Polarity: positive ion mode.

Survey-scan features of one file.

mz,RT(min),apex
627.533,1.44,9.4e5
84.507,1.44,5.9e5
904.589,1.46,1.7e6
790.559,1.46,1.6e6
902.393,1.46,9.0e5
869.371,1.46,5.8e5
838.559,1.46,4.9e5
391.284,1.49,7.1e6
768.551,1.49,3.4e6
830.568,1.49,2.5e6
854.567,1.49,1.7e6
752.556,1.49,1.7e6
766.536,1.49,1.5e6
87.399,1.49,1.4e6
724.526,1.49,1.3e6
859.601,1.49,8.9e5
860.613,1.49,8.8e5
750.540,1.49,8.8e5
820.620,1.49,7.9e5
794.567,1.49,6.6e5
449.336,1.49,6.5e5
822.635,1.49,6.3e5
780.588,1.49,4.9e5
810.598,1.51,1.7e7
808.583,1.51,1.6e7
782.567,1.51,1.1e7
796.618,1.51,5.2e6
832.583,1.51,4.7e6
794.603,1.51,4.3e6
768.588,1.51,4.2e6
834.599,1.51,4.0e6
806.568,1.51,3.6e6
856.582,1.51,1.9e6
772.583,1.51,1.7e6
766.572,1.51,1.4e6
744.553,1.51,1.3e6
792.588,1.51,1.2e6
89.842,1.51,8.2e5
796.582,1.51,7.9e5
90.066,1.51,7.8e5
86.951,1.51,5.7e5
836.613,1.54,3.4e6
730.537,1.54,2.3e6
84.508,1.54,2.1e6
814.629,1.54,2.1e6
780.552,1.54,1.6e6
87.399,1.54,1.6e6
756.551,1.54,1.5e6
774.598,1.54,1.4e6
772.619,1.54,1.4e6
84.620,1.54,1.0e6
84.284,1.54,6.8e5
800.613,1.54,6.6e5
87.623,1.54,5.9e5
760.583,1.56,3.9e7
786.599,1.56,2.9e7
732.553,1.56,1.8e7
788.613,1.56,1.4e7
758.567,1.56,1.3e7
784.582,1.56,7.4e6
746.605,1.56,4.2e6
706.537,1.56,3.2e6
718.573,1.56,3.1e6
746.568,1.56,2.8e6
384.771,1.56,1.9e6
744.589,1.56,1.6e6
392.287,1.56,1.6e6
149.023,1.56,1.4e6
858.598,1.56,1.4e6
184.073,1.56,1.3e6
774.635,1.56,1.3e6
704.522,1.56,1.2e6
81.394,1.56,9.9e5
256.850,1.56,9.9e5
718.537,1.56,8.6e5
716.557,1.56,8.3e5
87.510,1.56,8.3e5
399.250,1.56,7.2e5
692.557,1.56,5.4e5
700.570,1.56,5.1e5
804.551,1.56,5.0e5
393.285,1.59,1.4e7
703.573,1.59,6.2e6
376.259,1.59,4.7e6
862.625,1.59,6.5e5
754.535,1.59,5.2e5
434.312,1.62,2.9e6
352.160,1.62,8.1e5
701.556,1.62,7.6e5
122.096,1.62,5.4e5
338.341,1.62,5.3e5
243.183,1.67,1.5e6
705.582,1.67,7.2e5
524.371,1.77,1.1e6
496.340,1.77,4.8e5
813.681,1.92,5.3e5
335.105,2.10,2.7e6
160.043,2.10,1.7e6
176.071,2.10,7.9e5
226.180,2.12,1.9e6
228.196,2.12,1.1e6
244.190,2.15,1.4e6
157.135,2.22,6.2e5
310.248,2.25,5.2e5
424.125,2.32,3.0e6
239.149,2.32,1.0e6
500.141,2.32,7.3e5
439.124,2.32,6.5e5
440.120,2.35,2.8e6
423.129,2.35,7.7e5
429.080,2.35,6.0e5
195.123,2.42,2.6e6
601.237,2.42,1.1e6
254.087,2.42,4.8e5
199.071,2.45,7.5e5
502.157,2.60,5.1e6
170.045,2.60,3.9e6
519.184,2.60,1.1e6
501.161,2.60,1.1e6
452.120,2.60,9.1e5
127.050,2.60,8.7e5
524.139,2.60,5.8e5
507.112,2.63,1.3e6
151.097,2.65,8.3e5
529.095,2.65,7.6e5
170.045,2.68,4.6e6
188.055,2.68,3.0e6
171.076,2.68,1.8e6
468.115,2.78,7.8e5
157.061,2.80,6.5e5
123.055,2.90,6.6e5
409.113,2.93,1.3e6
90.055,2.93,7.2e5
442.136,2.95,8.1e6
410.109,2.95,5.2e6
134.081,2.95,1.2e6
469.134,2.98,3.6e6
441.139,2.98,2.0e6
447.091,2.98,1.2e6
470.131,3.00,1.5e7
192.087,3.00,4.7e6
203.055,3.00,4.9e5
146.980,3.05,5.0e5
144.982,3.08,1.5e6
474.090,3.08,6.0e5
475.086,3.10,2.5e6
472.135,3.10,6.2e5
381.130,3.15,8.3e5
272.060,3.18,1.3e6
430.098,3.18,1.3e6
288.118,3.18,1.1e6
187.071,3.18,8.9e5
331.080,3.18,6.7e5
308.102,3.18,6.6e5
429.102,3.18,5.9e5
484.163,3.18,5.7e5
326.125,3.20,2.1e7
325.128,3.20,5.2e6
309.098,3.20,2.7e6
127.039,3.20,6.6e5
234.097,3.20,5.6e5
367.151,3.20,5.4e5
289.091,3.23,1.3e6
354.120,3.30,6.3e6
353.123,3.30,1.6e6
319.082,3.30,5.9e5
185.092,3.33,7.4e6
398.109,3.33,1.3e6
359.075,3.33,4.8e5
170.081,3.35,2.3e6
113.071,3.38,6.4e6
127.087,3.43,1.3e6
232.154,3.43,9.0e5
338.125,3.78,9.0e5
180.087,3.85,7.7e7
162.076,3.85,1.1e6
252.107,3.85,5.9e5
157.097,3.90,4.1e6
143.082,4.00,1.2e7
438.104,4.00,3.0e6
130.050,4.00,8.3e5
387.070,4.05,7.3e5
488.141,4.13,1.4e7
456.115,4.13,8.4e6
381.118,4.13,1.7e6
199.071,4.13,7.8e5
487.145,4.15,3.5e6
217.082,4.15,2.9e6
493.097,4.15,2.0e6
383.118,4.15,1.0e6
439.108,4.15,5.2e5
461.070,4.18,7.0e5
240.071,4.20,2.7e6
335.105,4.20,8.7e5
437.108,4.20,8.3e5
587.221,4.20,4.9e5
117.085,4.23,4.4e6
425.108,4.23,6.0e5
382.114,4.25,7.1e6
398.109,4.25,2.3e6
